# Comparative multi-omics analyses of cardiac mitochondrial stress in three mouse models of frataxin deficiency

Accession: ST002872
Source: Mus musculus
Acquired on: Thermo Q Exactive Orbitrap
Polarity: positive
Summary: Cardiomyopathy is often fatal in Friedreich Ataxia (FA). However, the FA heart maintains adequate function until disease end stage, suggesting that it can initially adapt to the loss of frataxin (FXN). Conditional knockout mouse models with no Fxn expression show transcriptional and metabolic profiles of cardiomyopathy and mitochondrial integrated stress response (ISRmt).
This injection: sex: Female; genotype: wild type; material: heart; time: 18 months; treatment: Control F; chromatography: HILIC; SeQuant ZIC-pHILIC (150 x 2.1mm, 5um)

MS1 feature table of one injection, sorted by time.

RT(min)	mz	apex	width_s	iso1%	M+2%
12.30	423.131	1.2e5	11	-	-
12.30	684.120	9.8e4	11	-	-
12.30	194.049	8.2e4	11	-	-
12.30	661.056	7.4e4	11	-	-
12.30	780.093	5.0e4	8	-	-
12.30	325.102	4.5e4	8	-	-
12.30	272.088	4.1e4	13	-	-
12.30	110.071	3.5e4	321	-	-
12.33	450.019	4.0e5	22	-	-
12.33	389.132	2.7e5	20	13	-
12.33	615.155	2.6e5	14	27	-
12.33	159.113	2.3e5	329	-	-
12.33	855.067	1.6e5	11	-	-
12.33	491.033	1.0e5	13	-	-
12.33	456.078	9.5e4	11	-	-
12.33	286.069	7.8e4	15	-	-
12.33	672.073	7.1e4	13	-	-
12.33	819.126	6.1e4	9	-	-
12.33	155.118	5.3e4	347	-	-
12.33	296.098	5.2e4	11	-	-
12.33	210.076	5.0e4	155	-	-
12.33	303.119	4.8e4	13	-	-
12.33	153.077	4.1e4	29	-	-
12.33	752.073	4.0e4	8	-	-
12.33	877.047	3.8e4	9	-	-
12.33	452.085	3.7e4	6	-	-
12.33	207.078	3.7e4	29	-	-
12.35	262.069	2.4e5	15	-	-
12.35	510.028	7.4e4	14	-	-
12.35	237.054	5.2e4	13	-	-
12.35	186.113	4.6e4	348	-	-
12.35	199.108	4.5e4	143	-	-
12.35	287.100	4.5e4	16	-	-
12.35	183.062	4.0e4	21	-	-
12.35	214.099	3.8e4	10	-	-
12.37	267.024	7.8e4	17	-	-
12.39	422.036	9.9e4	13	-	-
12.39	405.009	6.1e4	15	-	-
12.39	263.031	5.6e4	11	-	-
12.39	451.022	4.9e4	19	-	-
12.39	668.079	4.9e4	9	-	-
12.39	199.039	4.3e4	39	-	-
12.39	856.069	4.2e4	10	-	-
12.41	630.072	1.0e5	15	-	-
12.41	560.092	7.9e4	8	-	-
12.41	177.087	6.9e4	25	-	-
12.41	114.070	4.4e4	13	-	-
12.41	472.001	3.7e4	10	-	-
12.43	625.116	3.2e5	13	20	-
12.43	338.076	5.1e4	12	-	-
12.45	335.074	2.8e5	15	-	-
12.45	205.155	1.1e5	14	-	-
12.45	181.061	3.5e4	14	-	-
12.45	114.111	3.3e4	6	-	-
12.47	776.084	2.3e5	11	26	-
12.47	795.115	8.7e4	9	-	-
12.47	484.277	8.1e4	17	-	-
12.47	593.089	7.6e4	9	-	-
12.47	956.137	6.1e4	6	-	-
12.47	469.050	4.9e4	11	-	-
12.47	589.096	4.4e4	6	-	-
12.47	161.092	3.7e4	12	-	-
12.47	198.168	3.4e4	324	-	-
12.49	188.056	9.9e4	11	-	-
12.49	521.068	6.7e4	10	-	-
12.49	719.084	4.8e4	9	-	-
12.51	697.102	4.0e5	9	25	-
12.51	490.074	1.9e5	10	-	-
12.51	97.028	7.6e4	17	-	-
12.51	605.137	6.2e4	11	-	-
12.51	248.088	5.4e4	16	-	-
12.51	344.085	4.6e4	10	-	-
12.51	233.042	3.3e4	7	-	-
12.53	144.066	3.8e5	11	-	-
12.53	447.032	2.3e5	10	-	-
12.53	168.066	2.2e5	11	-	-
12.53	260.011	1.0e5	42	-	-
12.53	706.066	6.5e4	9	-	-
12.53	233.067	5.7e4	14	-	-
12.53	487.117	5.6e4	15	-	-
12.53	136.057	4.8e4	142	-	-
12.53	490.995	3.8e4	7	-	-
12.53	330.130	3.4e4	10	-	-
12.53	122.087	3.4e4	64	-	-
12.53	160.062	3.3e4	26	-	-
12.53	833.242	3.2e4	309	-	-
12.55	126.055	3.5e5	431	-	-
12.55	221.077	9.6e4	14	-	-
12.55	325.063	8.1e4	19	-	-
12.55	178.073	8.1e4	11	-	-
12.55	247.048	7.3e4	51	-	-
12.55	226.038	6.9e4	11	-	-
12.55	364.101	6.8e4	10	-	-
12.55	306.094	4.9e4	22	-	-
12.55	553.166	3.9e4	6	-	-
12.55	256.928	3.5e4	9	-	-
12.57	300.084	4.4e5	14	13	-
12.57	373.912	1.7e5	45	-	-
12.57	401.061	6.3e4	10	-	-
12.57	409.942	6.1e4	14	-	-
12.57	271.105	4.5e4	16	-	-
12.57	459.903	4.2e4	14	-	-
12.57	188.092	4.1e4	318	-	-
12.57	218.077	4.0e4	10	-	-
12.57	235.129	3.9e4	20	-	-
12.57	613.160	3.9e4	9	-	-
12.57	292.049	3.3e4	5	-	-
12.59	191.066	4.3e5	12	-	-
12.59	202.108	2.3e5	14	-	-
12.59	666.930	1.1e5	9	-	-
12.59	218.984	1.1e5	50	-	-
12.59	231.027	9.0e4	14	-	-
12.59	507.919	6.3e4	14	-	-
12.59	294.938	6.1e4	14	-	-
12.59	213.988	4.7e4	11	-	-
12.59	464.082	4.7e4	10	-	-
12.59	605.895	4.5e4	9	-	-
12.62	196.961	1.9e5	14	-	-
12.62	213.016	7.8e4	12	-	-
12.62	253.008	7.3e4	19	-	-
12.62	392.915	6.8e4	14	-	-
12.62	311.964	4.8e4	12	-	-
12.62	114.070	4.0e4	34	-	-
12.64	140.011	4.3e5	14	-	-
12.64	433.887	2.5e5	17	-	-
12.64	98.984	2.3e5	15	-	-
12.64	116.011	1.7e5	16	-	-
12.64	353.921	7.8e4	17	-	-
12.64	123.044	6.4e4	12	-	-
12.64	508.004	4.6e4	25	-	-
12.64	88.039	4.5e4	25	-	-
12.64	212.032	3.7e4	10	-	-
12.64	319.161	3.6e4	11	-	-
12.66	239.139	1.4e5	63	-	-
12.66	146.027	1.3e5	12	-	-
12.66	248.053	7.3e4	15	-	-
12.66	127.062	3.5e4	208	-	-
12.66	136.058	3.5e4	39	-	-
12.68	144.982	4.7e5	34	-	-
12.68	146.980	1.9e5	38	-	-
12.68	414.884	1.8e5	38	-	-
12.68	346.041	7.7e4	22	-	-
12.68	227.100	7.3e4	15	-	-
12.68	259.093	6.7e4	16	-	-
12.68	191.128	3.6e4	296	-	-
12.68	279.159	3.3e4	112	-	-
12.70	438.843	3.3e5	19	-	-
12.70	336.894	2.1e5	17	-	-
12.70	142.086	1.1e5	26	-	-
12.70	400.901	6.1e4	16	-	-
12.70	180.087	4.1e4	29	-	-
12.70	120.966	3.9e4	27	-	-
12.70	161.993	3.7e4	11	-	-
12.72	430.862	1.8e5	38	-	-
12.72	278.064	1.5e5	24	-	-
12.72	357.934	1.0e5	44	-	-
12.72	358.876	6.5e4	39	-	-
12.72	218.943	5.6e4	23	-	-
12.72	276.108	4.1e4	14	-	-
12.72	184.097	3.2e4	28	-	-
12.74	263.053	1.7e5	13	-	-
12.74	260.053	7.9e4	15	-	-
12.76	109.029	1.0e5	14	-	-
12.76	460.824	9.8e4	19	-	-
12.76	195.003	9.1e4	38	-	-
12.76	528.839	6.7e4	28	-	-
12.76	414.897	4.4e4	25	-	-
12.76	207.006	4.3e4	11	-	-
12.76	153.077	3.5e4	200	-	-
12.76	340.081	3.3e4	40	-	-
12.78	416.873	2.7e5	29	-	-
12.78	206.066	5.7e4	14	-	-
12.78	285.035	5.6e4	11	-	-
12.80	133.076	3.8e4	158	-	-
12.82	243.027	3.4e5	20	-	-
12.82	166.050	1.3e5	65	-	-
12.85	283.019	4.0e5	18	-	-
12.85	262.140	2.2e5	15	-	-
12.87	261.037	3.9e5	17	8	-
12.87	313.112	3.8e4	12	-	-
12.87	266.160	3.7e4	28	-	-
12.87	305.001	3.5e4	15	-	-
12.87	183.076	3.2e4	293	-	-
12.89	290.146	7.0e4	15	-	-
12.91	338.902	4.7e4	31	-	-
12.91	191.103	3.3e4	9	-	-
12.93	631.150	1.3e5	14	-	-
12.93	219.005	8.2e4	14	-	-
12.93	436.866	5.2e4	33	-	-
12.93	237.016	3.6e4	12	-	-
12.95	273.037	1.0e5	14	-	-
12.95	313.030	7.6e4	15	-	-
12.95	438.855	7.6e4	29	-	-
12.95	221.150	7.6e4	15	-	-
12.95	269.117	6.1e4	13	-	-
12.95	210.170	4.5e4	348	-	-
13.02	297.917	3.4e4	15	-	-
13.06	427.096	1.4e5	14	-	-
13.06	243.074	8.8e4	29	-	-
13.06	300.984	5.7e4	75	-	-
13.06	394.092	3.6e4	10	-	-
13.08	142.948	3.0e5	37	-	-
13.08	240.925	1.4e5	34	-	-
13.08	316.961	1.1e5	57	-	-
13.08	460.837	8.2e4	17	-	-
13.08	151.626	6.7e4	20	-	-
13.10	262.907	1.6e5	27	-	-
13.10	183.975	1.2e5	38	-	-
13.10	330.073	8.9e4	33	-	-
13.10	370.053	8.0e4	34	-	-
13.10	452.844	7.2e4	32	-	-
13.10	380.858	4.9e4	19	-	-
13.10	379.916	4.8e4	27	-	-
13.10	395.894	4.7e4	29	-	-
13.10	360.884	4.6e4	22	-	-
13.10	148.004	4.2e4	28	-	-
13.12	688.138	9.3e4	15	-	-
13.12	416.374	5.9e4	174	-	-
13.12	360.140	4.9e4	18	-	-
13.12	382.866	3.4e4	14	-	-
13.17	160.076	8.7e4	114	-	-
13.17	316.985	3.4e4	15	-	-
13.17	275.935	3.3e4	47	-	-
13.19	311.979	7.9e4	13	-	-
13.19	177.102	4.3e4	103	-	-
13.21	194.103	8.3e4	64	-	-
13.21	178.993	6.7e4	15	-	-
13.21	255.029	5.8e4	16	-	-
13.21	229.046	4.7e4	11	-	-
13.21	354.941	3.2e4	11	-	-
13.23	390.986	4.1e4	10	-	-
13.23	293.008	3.4e4	10	-	-
13.25	506.007	9.6e4	15	-	-
13.25	375.224	4.8e4	14	-	-
13.25	214.029	4.5e4	18	-	-
13.25	296.002	4.1e4	14	-	-
13.25	681.955	3.8e4	13	-	-
13.27	188.116	6.7e4	11	-	-
13.27	260.035	3.5e4	14	-	-
13.29	147.113	3.2e5	20	9	-
13.29	462.043	3.8e4	11	-	-
13.29	364.089	3.6e4	14	-	-
13.31	727.124	1.6e5	11	28	-
13.31	366.096	5.2e4	14	-	-
13.31	749.106	5.0e4	13	-	-
13.31	597.966	3.7e4	8	-	-
13.31	408.029	3.5e4	16	-	-
13.33	617.101	1.2e5	22	22	-
13.33	611.027	4.6e4	18	-	-
13.33	952.104	3.5e4	10	-	-
13.33	173.071	3.4e4	139	-	-
13.36	930.121	6.4e4	11	-	-
13.36	567.063	4.3e4	15	-	-
13.38	422.036	4.8e5	17	10	-
13.38	646.078	6.2e4	11	-	-
13.38	665.040	5.0e4	15	-	-
13.40	225.016	2.1e5	15	-	-
13.40	589.045	2.0e5	15	16	-
13.40	538.084	9.2e4	15	-	-
13.40	624.096	8.4e4	11	-	-
13.40	359.085	6.5e4	18	-	-
13.40	207.005	6.2e4	14	-	-
13.42	243.027	1.9e5	15	-	-
13.42	127.039	1.5e5	15	-	-
13.44	122.077	5.7e4	29	-	-
13.44	147.092	4.0e4	314	-	-
13.44	521.067	3.6e4	12	-	-
13.46	283.019	4.1e5	18	-	-
13.46	214.647	3.7e4	16	-	-
13.46	426.991	3.5e4	26	-	-
13.48	305.001	6.8e4	15	-	-
13.48	402.978	5.5e4	18	-	-
13.51	333.058	3.4e4	12	-	-
13.53	123.051	3.4e4	318	-	-
13.57	369.250	3.7e5	30	19	-
13.57	744.083	3.7e5	14	25	-
13.57	566.079	6.3e4	12	-	-
13.57	554.122	5.7e4	10	-	-
13.59	277.103	4.4e4	18	-	-
13.59	766.065	4.1e4	10	-	-
13.63	529.988	1.3e5	18	-	-
13.63	185.129	1.3e5	22	-	-
13.63	571.000	8.9e4	30	30	-
13.63	190.098	4.4e4	93	-	-
13.63	320.109	3.5e4	10	-	-
13.66	255.098	3.8e5	47	14	-
13.66	179.630	2.8e5	14	-	-
13.66	252.993	6.4e4	12	-	-
13.66	627.949	4.2e4	19	-	-
13.66	525.030	4.2e4	28	-	-
13.68	340.081	2.7e5	22	-	-
13.68	103.087	1.4e5	290	-	-
13.68	100.112	1.1e5	353	-	-
13.68	362.063	6.4e4	13	-	-
13.68	100.039	5.9e4	357	-	-
13.68	228.171	4.0e4	26	-	-
13.68	189.149	3.9e4	18	-	-
13.70	288.048	8.2e4	20	-	-
13.72	113.035	4.0e4	329	-	-
13.74	263.087	1.5e5	14	-	-
13.74	209.129	5.9e4	26	-	-
13.74	208.075	4.6e4	242	-	-
13.76	145.097	6.3e4	359	-	-
13.76	195.032	5.1e4	223	-	-
13.76	207.124	3.8e4	220	-	-
13.76	202.144	3.6e4	292	-	-
13.76	170.093	3.3e4	208	-	-
13.78	636.145	2.1e5	17	-	-
13.78	657.124	1.0e5	20	-	-
13.78	190.157	6.9e4	18	-	-
13.78	290.098	6.1e4	19	-	-
13.78	178.073	3.3e4	146	-	-
13.81	306.093	4.0e4	13	-	-
13.81	404.175	3.9e4	15	-	-
13.83	298.187	3.6e5	14	14	-
13.83	205.155	1.7e5	18	-	-
13.83	144.138	8.2e4	31	-	-
13.83	686.202	3.4e4	198	-	-
13.85	249.072	1.1e5	14	-	-
13.85	651.107	9.1e4	17	24	-
13.85	131.163	8.3e4	359	-	-
13.85	122.077	5.8e4	31	-	-
13.87	206.078	3.1e5	274	-	-
13.87	637.116	8.5e4	15	-	-
13.87	637.140	8.1e4	17	-	-
13.87	735.095	7.9e4	17	-	-
13.87	749.083	7.2e4	19	-	-
13.87	146.165	5.7e4	20	-	-
13.87	113.090	4.2e4	58	-	-
13.89	613.200	6.6e4	14	-	-
13.91	158.165	2.3e5	22	-	-
13.91	189.169	7.1e4	13	-	-
13.91	215.223	7.0e4	17	-	-
13.91	180.087	3.8e4	43	-	-
13.91	235.154	3.7e4	308	-	-
13.93	175.144	4.1e5	15	10	-
13.93	227.223	1.2e5	88	-	-
13.93	291.702	8.1e4	47	-	-
13.93	157.170	7.6e4	51	-	-
13.93	212.149	3.9e4	306	-	-
13.93	277.201	3.7e4	296	-	-
13.93	123.078	3.3e4	56	-	-
13.95	556.138	9.9e4	14	-	-
13.95	192.050	4.4e4	15	-	-
14.02	193.132	5.7e4	19	-	-
14.04	604.105	5.4e4	16	-	-
14.06	238.038	5.4e4	16	-	-
14.06	297.917	4.6e4	31	-	-
14.06	300.984	3.5e4	29	-	-
14.08	288.228	1.1e5	20	-	-
14.08	259.961	5.2e4	34	-	-
14.08	270.148	4.3e4	83	-	-
14.08	173.092	3.8e4	322	-	-
14.08	128.954	3.4e4	30	-	-
14.13	118.123	3.3e4	308	-	-
14.15	142.948	2.4e5	31	-	-
14.15	262.907	7.7e4	29	-	-
14.15	279.005	5.8e4	39	-	-
14.15	240.925	5.3e4	29	-	-
14.15	277.103	4.9e4	14	-	-
14.17	689.066	2.4e5	17	20	-
14.17	590.090	9.1e4	14	-	-
14.17	444.032	8.7e4	16	-	-
14.17	711.048	5.4e4	17	-	-
14.19	333.169	9.5e4	74	-	-
14.22	663.142	4.7e4	13	-	-
14.24	263.087	9.7e4	13	-	-
14.24	164.930	8.1e4	30	-	-
14.24	122.077	4.7e4	67	-	-
14.28	242.161	7.0e4	24	-	-
14.28	203.139	3.7e4	13	-	-
14.30	213.121	5.2e4	16	-	-
14.35	313.064	2.7e5	16	12	-
14.35	397.103	7.1e4	16	-	-
14.37	249.072	2.3e5	16	-	-
14.37	336.140	3.6e4	16	-	-
14.39	537.100	4.9e4	22	-	-
14.39	271.054	4.7e4	14	-	-
14.43	768.081	5.2e4	17	-	-
14.46	347.229	4.5e4	21	-	-
14.48	746.099	3.0e5	17	24	7
14.48	368.041	2.1e5	16	10	-
14.50	390.023	4.5e4	17	-	-
14.50	297.907	3.3e4	17	-	-
14.54	133.028	5.1e4	12	-	-
14.54	252.977	4.7e4	12	-	-
14.56	244.024	4.4e4	20	-	-
14.56	148.080	3.3e4	26	-	-
14.59	444.032	2.2e5	24	-	-
14.59	142.939	1.9e5	20	-	-
14.59	183.965	1.7e5	20	-	-
14.59	260.001	1.1e5	18	-	-
14.59	262.888	8.9e4	18	-	-
14.59	137.983	6.9e4	16	-	-
14.59	257.932	4.7e4	14	-	-
14.61	360.012	2.5e5	18	8	-
14.61	355.057	1.1e5	17	-	-
14.61	316.952	6.3e4	20	-	-
14.61	320.020	3.9e4	17	-	-
14.63	606.085	1.2e5	14	17	-
